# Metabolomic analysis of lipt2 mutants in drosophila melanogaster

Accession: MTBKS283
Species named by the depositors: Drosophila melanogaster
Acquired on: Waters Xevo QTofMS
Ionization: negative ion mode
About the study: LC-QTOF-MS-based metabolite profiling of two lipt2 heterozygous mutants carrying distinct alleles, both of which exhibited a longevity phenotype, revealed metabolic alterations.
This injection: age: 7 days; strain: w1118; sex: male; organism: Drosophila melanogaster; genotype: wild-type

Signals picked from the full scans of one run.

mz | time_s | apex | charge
112.986 | 131 | 2.6e1 | -
202.987 | 133 | 3.3e1 | -
202.991 | 138 | 2.7e1 | -
87.007 | 141 | 4.8e1 | -
306.077 | 145 | 3.2e2 | 1
328.062 | 145 | 2.7e1 | 1
613.167 | 145 | 1.7e1 | -
354.059 | 147 | 1.8e1 | -
112.985 | 155 | 1.7e1 | -
156.989 | 157 | 4.3e1 | -
142.974 | 159 | 1.8e1 | -
118.919 | 166 | 1.8e1 | -
147.065 | 166 | 5.4e2 | 1
202.990 | 166 | 3.0e1 | -
119.037 | 171 | 2.2e1 | -
202.987 | 172 | 3.2e1 | -
156.991 | 174 | 4.5e1 | -
202.985 | 178 | 4.4e1 | -
156.989 | 183 | 5.4e1 | -
142.976 | 183 | 1.9e1 | -
260.033 | 190 | 4.5e1 | -
142.972 | 193 | 1.7e1 | -
119.034 | 194 | 3.5e1 | -
202.988 | 194 | 3.4e1 | -
156.991 | 200 | 5.9e1 | -
117.019 | 205 | 5.8e2 | 1
73.029 | 205 | 7.1e1 | 1
119.032 | 205 | 3.7e1 | -
99.008 | 206 | 1.8e1 | -
240.967 | 207 | 2.1e1 | -
202.985 | 213 | 3.8e1 | -
112.985 | 214 | 2.3e1 | -
347.038 | 218 | 2.2e1 | -
119.037 | 225 | 2.7e1 | -
192.067 | 226 | 2.2e2 | 1
194.081 | 226 | 3.5e1 | -
112.986 | 227 | 3.0e1 | -
240.973 | 238 | 1.9e1 | -
156.991 | 239 | 6.8e1 | -
126.999 | 241 | 5.6e1 | -
133.013 | 245 | 9.9e2 | 1
662.101 | 245 | 5.8e2 | 1
115.003 | 245 | 1.7e2 | -
540.053 | 245 | 1.5e2 | 1
119.037 | 250 | 3.3e1 | -
147.031 | 256 | 2.3e1 | -
142.021 | 262 | 1.8e1 | -
202.989 | 262 | 4.3e1 | -
161.047 | 269 | 2.3e1 | -
240.973 | 269 | 1.8e1 | -
112.985 | 270 | 3.5e2 | 1
68.996 | 271 | 8.2e1 | -
387.040 | 281 | 2.1e1 | -
174.040 | 282 | 2.2e3 | 1
114.019 | 282 | 8.3e1 | -
174.275 | 282 | 7.1e1 | -
130.051 | 282 | 5.7e1 | -
156.031 | 282 | 3.6e1 | -
371.073 | 282 | 2.9e1 | -
190.049 | 292 | 5.3e1 | -
145.013 | 294 | 3.7e2 | -
101.024 | 294 | 1.8e2 | -
71.014 | 294 | 2.7e1 | -
115.003 | 294 | 2.5e2 | -
188.055 | 294 | 1.7e2 | -
117.018 | 294 | 4.3e1 | -
172.830 | 295 | 3.6e1 | -
218.102 | 299 | 2.0e2 | -
142.016 | 299 | 1.8e1 | -
202.986 | 300 | 4.5e1 | -
142.976 | 300 | 2.1e1 | -
424.934 | 302 | 1.7e1 | -
202.990 | 305 | 3.4e1 | -
96.960 | 306 | 1.5e2 | -
172.834 | 307 | 2.7e1 | -
168.840 | 307 | 1.7e1 | -
184.985 | 308 | 8.3e1 | -
217.003 | 315 | 1.1e2 | 1
202.987 | 315 | 4.6e1 | -
612.138 | 319 | 4.8e1 | -
611.143 | 320 | 1.9e2 | 1
240.973 | 322 | 1.7e1 | -
338.986 | 323 | 9.9e1 | -
688.056 | 327 | 1.3e2 | 1
343.523 | 327 | 4.3e1 | -
119.036 | 329 | 3.5e1 | -
190.051 | 329 | 1.7e1 | -
350.049 | 330 | 4.7e1 | -
112.985 | 331 | 2.6e1 | -
191.018 | 332 | 2.4e1 | -
202.986 | 333 | 3.9e1 | -
227.030 | 333 | 2.0e1 | -
142.971 | 336 | 2.4e1 | -
565.047 | 341 | 2.9e2 | 1
111.008 | 341 | 2.6e2 | -
173.007 | 341 | 6.6e1 | -
191.019 | 342 | 1.8e3 | 1
87.008 | 342 | 2.1e1 | -
173.011 | 343 | 6.7e1 | -
166.975 | 344 | 7.2e1 | -
